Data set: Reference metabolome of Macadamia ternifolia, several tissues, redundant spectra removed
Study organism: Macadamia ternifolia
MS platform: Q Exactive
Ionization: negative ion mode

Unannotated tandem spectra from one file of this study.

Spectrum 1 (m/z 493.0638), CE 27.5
strong (>30%): 151.003 317.031
medium (5-30%): 107.013 109.029 137.024 178.998 271.025 318.034 493.064
weak (<5%): 63.023 65.002 83.013 125.024 163.003 165.019 227.035 243.031 299.021

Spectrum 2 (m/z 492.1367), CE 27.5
strong (>30%): 165.040
medium (5-30%): 75.008 87.008 105.018
weak (<5%): 59.013 71.013 72.992 78.958 89.023 99.008 101.024 129.019 146.024 147.029 149.045 150.048 166.044 191.056

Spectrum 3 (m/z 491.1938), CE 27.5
strong (>30%): 59.013 71.013 89.023 123.044 153.055 283.098 311.093 326.117 341.140
medium (5-30%): 149.045 160.016 175.040 255.103 265.071 312.097 325.111 337.094 342.144

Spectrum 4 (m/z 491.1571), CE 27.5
strong (>30%): 145.029 343.047
medium (5-30%): 59.013 71.013 117.034 119.049 146.033 153.019 163.039 168.042 257.010 285.005 300.028 307.083 328.023 344.050 358.070
weak (<5%): 272.033

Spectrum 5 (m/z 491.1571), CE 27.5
strong (>30%): 145.029
medium (5-30%): 117.034 119.049 146.032 153.019 163.040 168.042 307.083 343.047 491.164
weak (<5%): 59.013 71.013 123.008 183.066 257.010 285.007 300.028 308.086

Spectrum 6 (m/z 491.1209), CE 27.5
strong (>30%): 108.021 120.996 152.011 491.121
medium (5-30%): 109.029 132.021 134.037 153.019 160.016 161.024 175.040 315.073
weak (<5%): 59.013 71.013 133.029 145.029 193.050 323.078

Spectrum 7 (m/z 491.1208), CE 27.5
strong (>30%): 135.045 152.011 161.024 167.035 323.078 491.120
medium (5-30%): 59.013 71.013 108.021 123.044 133.029 162.027 177.055 179.035 221.046 324.082 359.151
weak (<5%): 109.029

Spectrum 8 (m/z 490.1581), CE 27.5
strong (>30%): 59.013 71.013 89.023 101.024 113.024 119.034 146.024 179.056
medium (5-30%): 85.029 96.959 118.028 147.028 161.045 162.019 163.023 164.035 242.283 475.413

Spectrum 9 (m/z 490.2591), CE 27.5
strong (>30%): 293.213
medium (5-30%): 78.958 113.096 294.216 490.259
weak (<5%): 57.033 59.013 61.987 139.112 140.011 152.995 167.107 179.107 195.139 196.038 214.049 249.224 316.198

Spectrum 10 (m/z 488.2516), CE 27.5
strong (>30%): 59.013 71.013 96.959 96.969 98.024
medium (5-30%): 73.028 78.958 85.028 89.023 99.008 99.019 101.023 113.024 119.034 161.045 164.034 179.056 428.228

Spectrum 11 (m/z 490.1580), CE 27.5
strong (>30%): 59.013 71.013 89.023 101.023 119.034 146.024 179.056
medium (5-30%): 85.028 95.013 113.024 118.029 131.034 134.024 143.034 147.028 161.045 162.019 163.023

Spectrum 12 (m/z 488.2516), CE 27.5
strong (>30%): 59.013 98.024
medium (5-30%): 71.013 78.958 85.028 89.023 96.959 96.969 99.019 101.023 113.024 120.012 149.045 161.045 179.056 266.177 428.231
weak (<5%): 119.034

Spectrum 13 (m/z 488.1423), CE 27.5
strong (>30%): 118.029 146.024 146.045
medium (5-30%): 102.055 128.035 145.061 147.028 191.056
weak (<5%): 59.013 71.013 76.018 85.029 119.033 127.051 146.063 147.049 147.066 341.110

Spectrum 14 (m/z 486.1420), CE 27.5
strong (>30%): 121.029 148.040 337.094
medium (5-30%): 61.987 134.037 160.016 175.040 193.051
weak (<5%): 59.013 71.013 93.034 132.021 149.043 162.019 310.094 325.203 338.097 486.141

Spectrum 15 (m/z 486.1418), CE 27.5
strong (>30%): 134.037 175.040 191.071 193.050 235.061 265.072 295.083
medium (5-30%): 59.013 61.987 71.013 89.023 133.028 135.045 149.060 160.016 176.048 177.019 207.066

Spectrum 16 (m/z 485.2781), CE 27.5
strong (>30%): 111.008 191.056 311.224
medium (5-30%): 85.029 112.011 173.009 181.123 312.227
weak (<5%): 67.018 87.008 93.034 113.012 127.040 139.039 154.998 173.045 192.059 293.214

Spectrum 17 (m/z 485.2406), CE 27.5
strong (>30%): 111.008
medium (5-30%): 87.008 173.009
weak (<5%): 57.033 67.018 85.029 112.011 129.019 311.224 485.238

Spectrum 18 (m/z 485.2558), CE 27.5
strong (>30%): 124.016 139.039 485.256
medium (5-30%): 125.024 327.197 345.208
weak (<5%): 57.033 81.034 95.013 109.029 137.024 140.043 152.011 179.035 283.207 301.219 303.197 343.227

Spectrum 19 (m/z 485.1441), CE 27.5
strong (>30%): 61.987
medium (5-30%): 59.013
weak (<5%): 71.013 89.024 148.040 162.019 177.019 179.056 324.073 422.147

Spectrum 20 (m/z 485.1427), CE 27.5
strong (>30%): 61.987 199.064 242.083
medium (5-30%): 59.013 184.040 186.032 196.040 198.056 213.043 215.071 243.086
weak (<5%): 71.013 96.959 125.024 200.067 212.036 212.071 214.087

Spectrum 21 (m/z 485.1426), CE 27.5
strong (>30%): 61.987 215.071 242.083
medium (5-30%): 59.013 96.959 184.040 187.076 199.064 243.086
weak (<5%): 71.013 89.024 172.052 173.061 186.032 198.056 212.036 213.042 216.074

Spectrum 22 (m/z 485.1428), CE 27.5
strong (>30%): 61.987 215.071 242.083
medium (5-30%): 96.959 172.053 184.040 187.076 213.043 243.086
weak (<5%): 59.013 68.013 173.061 186.032 199.064 202.064 212.035 216.075 317.057

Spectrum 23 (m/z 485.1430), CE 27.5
strong (>30%): 61.987 199.064 215.072 242.082
medium (5-30%): 59.013 96.959 184.040 186.032 196.040 198.056 214.088 243.085
weak (<5%): 71.013 78.958 125.023 187.076 212.072 213.042

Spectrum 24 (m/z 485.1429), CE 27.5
strong (>30%): 61.987 215.071 242.083
medium (5-30%): 59.013 96.959 173.060 184.040 187.076 199.064 213.044 243.086
weak (<5%): 71.013 89.023 96.969 172.053 198.056 212.035 216.075

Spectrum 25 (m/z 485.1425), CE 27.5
strong (>30%): 61.987
weak (<5%): 59.013 71.013 74.024 128.035 135.081 143.046 160.007 263.129 272.089 306.077 307.080 424.228 425.230

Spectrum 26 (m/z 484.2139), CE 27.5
strong (>30%): 61.987 128.035 143.046 272.090 306.077
medium (5-30%): 58.029 74.024 86.024 99.055 141.067 146.046 160.007 177.034 179.046 210.089 254.079 288.067 307.080

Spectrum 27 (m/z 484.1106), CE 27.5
strong (>30%): 111.008
medium (5-30%): 173.009
weak (<5%): 57.033 59.013 61.987 67.018 71.013 87.008 96.959 112.011 353.074 484.112

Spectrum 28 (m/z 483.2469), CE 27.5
strong (>30%): 59.013 71.013 78.958 101.023 131.034 152.995 291.182 423.224
medium (5-30%): 73.028 83.013 85.028 89.023 113.024 143.046 161.045 292.186 306.077 424.228

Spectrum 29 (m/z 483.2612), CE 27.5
strong (>30%): 191.056
medium (5-30%): 85.028 309.208
weak (<5%): 59.013 87.008 93.034 111.008 111.044 127.040 173.009 173.045 192.060 291.197 310.212 483.262

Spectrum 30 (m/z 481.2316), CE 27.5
strong (>30%): 59.013 71.013 89.023 101.024
medium (5-30%): 61.987 72.992 73.028 75.008 85.029 91.003 113.024 119.034 161.045 179.056 193.014 223.134 318.030 421.209
